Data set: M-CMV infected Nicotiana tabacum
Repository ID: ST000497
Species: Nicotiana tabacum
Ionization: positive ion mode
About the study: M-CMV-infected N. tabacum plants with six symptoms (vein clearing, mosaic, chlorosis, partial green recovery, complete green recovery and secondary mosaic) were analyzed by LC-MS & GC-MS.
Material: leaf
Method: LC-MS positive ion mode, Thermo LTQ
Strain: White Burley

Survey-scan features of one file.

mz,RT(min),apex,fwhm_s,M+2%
422.1,2.26,2.1e4,1,-
440.4,2.26,1.8e4,4,-
496.1,2.26,1.7e4,2,-
292.3,2.26,1.4e4,4,-
208.3,2.26,7.1e4,2,-
82.2,2.26,2.1e4,2,-
312.2,2.26,1.6e4,3,-
413.3,2.27,6.2e4,2,-
385.3,2.28,2.5e4,2,-
431.0,2.28,2.4e4,1,-
482.3,2.28,2.3e4,4,-
302.2,2.28,1.8e4,3,-
227.1,2.28,6.0e4,2,-
286.5,2.28,1.9e4,9,-
228.1,2.28,1.7e4,2,-
289.1,2.28,1.7e4,2,-
336.1,2.28,1.7e4,3,-
375.2,2.28,1.5e4,2,-
481.2,2.28,1.4e4,2,-
91.0,2.29,6.6e4,39,-
117.0,2.29,2.2e4,16,-
293.1,2.29,2.1e4,3,-
276.2,2.29,1.5e4,3,-
335.6,2.29,1.4e4,2,-
338.2,2.30,3.5e4,2,-
265.2,2.30,4.3e4,2,-
284.1,2.30,2.0e4,3,-
252.2,2.30,1.7e4,6,-
356.2,2.30,1.6e4,3,-
303.4,2.31,3.0e4,3,-
261.2,2.31,2.0e4,2,-
270.2,2.31,2.0e4,2,-
274.3,2.31,1.9e4,2,-
366.2,2.31,1.5e4,5,-
236.1,2.32,3.0e4,4,-
281.1,2.32,2.0e4,2,-
247.1,2.32,1.9e4,3,-
253.1,2.32,1.7e4,3,-
351.5,2.33,2.1e4,7,-
296.0,2.33,4.7e4,7,-
